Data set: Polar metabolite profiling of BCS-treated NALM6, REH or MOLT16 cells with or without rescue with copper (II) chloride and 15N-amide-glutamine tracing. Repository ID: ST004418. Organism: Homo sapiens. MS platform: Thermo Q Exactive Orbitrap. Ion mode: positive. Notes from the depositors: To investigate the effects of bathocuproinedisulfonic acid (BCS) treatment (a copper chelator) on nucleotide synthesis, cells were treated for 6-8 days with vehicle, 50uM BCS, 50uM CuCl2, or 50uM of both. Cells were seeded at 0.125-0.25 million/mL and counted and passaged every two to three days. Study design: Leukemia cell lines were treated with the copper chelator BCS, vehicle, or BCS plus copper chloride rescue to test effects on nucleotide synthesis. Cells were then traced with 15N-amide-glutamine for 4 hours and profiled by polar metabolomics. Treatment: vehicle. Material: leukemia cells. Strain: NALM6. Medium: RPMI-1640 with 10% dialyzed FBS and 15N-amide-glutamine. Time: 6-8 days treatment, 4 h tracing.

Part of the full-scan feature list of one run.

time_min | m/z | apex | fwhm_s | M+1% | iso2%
12.23 | 484.975 | 1.6e6 | 9 | - | -
12.23 | 548.970 | 1.2e6 | 11 | 28 | 13
12.23 | 507.942 | 1.2e6 | 6 | 35 | 20
12.23 | 502.003 | 1.1e6 | 9 | - | -
12.25 | 320.060 | 7.3e5 | 8 | 10 | -
12.28 | 124.087 | 9.3e6 | 5 | - | -
12.41 | 215.016 | 1.1e6 | 14 | 6 | -
12.43 | 322.991 | 8.7e5 | 14 | 7 | -
12.51 | 485.985 | 1.6e6 | 18 | 11 | 3
12.51 | 484.989 | 9.0e5 | 18 | - | -
12.51 | 483.991 | 8.7e5 | 18 | - | -
12.56 | 124.087 | 7.1e6 | 6 | - | -
12.63 | 180.087 | 4.1e6 | 41 | - | -
12.63 | 162.076 | 3.1e6 | 42 | - | -
12.66 | 306.092 | 1.3e6 | 12 | 6 | -
12.66 | 328.074 | 1.0e6 | 14 | - | -
12.68 | 124.087 | 2.7e6 | 6 | - | -
12.73 | 165.088 | 9.4e5 | 33 | - | -
12.76 | 243.964 | 8.8e5 | 17 | 7 | 5
12.78 | 156.077 | 7.4e5 | 33 | 7 | -
12.88 | 116.071 | 1.1e6 | 18 | 6 | -
12.91 | 133.097 | 1.9e6 | 18 | 6 | -
12.91 | 334.076 | 7.6e5 | 14 | 13 | -
13.21 | 526.990 | 1.9e6 | 18 | 11 | 5
13.21 | 408.112 | 1.0e6 | 14 | 16 | 4
13.21 | 523.998 | 9.5e5 | 18 | 14 | 24
13.24 | 363.054 | 1.5e6 | 17 | 15 | 3
13.26 | 385.036 | 9.9e5 | 17 | 14 | -
13.49 | 366.065 | 7.6e5 | 17 | 17 | -
13.85 | 155.127 | 1.4e6 | 6 | - | -
13.88 | 171.149 | 2.5e6 | 97 | - | -
13.90 | 366.039 | 1.2e6 | 20 | - | -
13.93 | 149.023 | 1.4e6 | 143 | - | -
13.95 | 322.075 | 2.6e7 | 14 | 12 | 2
13.95 | 665.126 | 7.7e6 | 10 | 27 | 7
13.95 | 367.133 | 3.6e6 | 14 | 15 | 3
13.95 | 360.031 | 3.4e6 | 15 | 12 | 6
13.95 | 304.065 | 2.9e6 | 14 | 12 | 2
13.95 | 276.070 | 1.1e6 | 14 | 11 | -
13.95 | 194.045 | 9.8e5 | 14 | 12 | -
13.95 | 74.096 | 9.8e5 | 32 | - | -
13.95 | 246.180 | 9.3e5 | 18 | 11 | -
13.95 | 286.054 | 7.6e5 | 14 | 11 | -
13.95 | 212.055 | 7.4e5 | 14 | 11 | -
13.98 | 344.057 | 2.4e7 | 15 | 12 | 2
14.00 | 88.076 | 9.5e5 | 144 | - | -
14.05 | 155.127 | 5.3e6 | 12 | - | -
14.05 | 137.104 | 2.7e6 | 21 | - | -
14.05 | 147.113 | 2.0e6 | 21 | 6 | -
14.05 | 130.086 | 1.9e6 | 21 | 7 | -
14.54 | 118.086 | 1.1e6 | 131 | - | -
14.54 | 74.096 | 9.8e5 | 8 | - | -
14.61 | 175.119 | 8.0e7 | 27 | 7 | -
14.61 | 176.116 | 1.1e6 | 29 | - | -
14.61 | 158.093 | 1.0e6 | 27 | - | -
14.61 | 130.098 | 8.1e5 | 27 | 8 | 6
14.66 | 185.127 | 2.0e7 | 26 | - | -
14.66 | 197.101 | 1.3e6 | 21 | - | -
14.69 | 184.124 | 8.4e5 | 27 | - | -
14.71 | 74.096 | 9.8e5 | 14 | - | -
14.71 | 88.076 | 8.7e5 | 18 | - | -
16.82 | 226.180 | 9.2e5 | 374 | 14 | -
16.93 | 88.076 | 9.3e5 | 313 | - | -
17.39 | 163.072 | 1.5e6 | 29 | 6 | -
18.09 | 128.954 | 1.8e6 | 130 | - | -
18.17 | 118.086 | 9.8e5 | 20 | - | -
18.22 | 128.954 | 2.1e6 | 8 | - | -
18.79 | 146.165 | 1.5e6 | 246 | - | -
18.79 | 118.086 | 9.9e5 | 103 | - | -
18.81 | 130.958 | 1.2e6 | 6 | - | -
18.86 | 158.165 | 4.7e6 | 65 | 7 | -
18.86 | 149.023 | 1.4e6 | 108 | - | -
18.91 | 128.947 | 1.5e6 | 12 | - | -
18.91 | 234.929 | 7.5e5 | 7 | - | -
18.93 | 128.948 | 2.9e6 | 12 | - | -
18.93 | 130.958 | 2.7e6 | 9 | - | -
18.98 | 382.877 | 1.3e6 | 27 | - | -
19.00 | 590.855 | 8.5e5 | 19 | - | -
19.03 | 252.927 | 5.0e6 | 35 | - | -
19.03 | 906.772 | 4.1e6 | 25 | 16 | 6
19.03 | 128.957 | 3.2e6 | 29 | - | -
19.03 | 623.825 | 1.7e6 | 23 | - | -
19.03 | 499.828 | 1.5e6 | 25 | - | -
19.03 | 674.832 | 1.5e6 | 22 | 27 | -
19.03 | 358.917 | 1.2e6 | 33 | - | -
19.03 | 603.819 | 1.0e6 | 22 | - | -
19.05 | 632.844 | 7.4e6 | 27 | - | -
19.05 | 526.883 | 5.8e6 | 29 | 13 | 6
19.05 | 738.808 | 5.8e6 | 23 | 11 | 5
19.05 | 884.789 | 4.4e6 | 23 | - | -
19.05 | 358.891 | 2.7e6 | 27 | - | -
19.05 | 610.861 | 2.3e6 | 27 | 10 | -
19.05 | 727.817 | 2.1e6 | 22 | - | -
19.05 | 749.794 | 1.8e6 | 17 | - | -
19.05 | 864.778 | 1.7e6 | 20 | - | -
19.05 | 833.782 | 1.3e6 | 22 | - | -
19.05 | 605.791 | 1.2e6 | 20 | - | -
19.05 | 937.775 | 1.1e6 | 22 | 25 | -
19.05 | 886.760 | 9.7e5 | 16 | - | -
19.05 | 645.808 | 9.4e5 | 22 | - | -
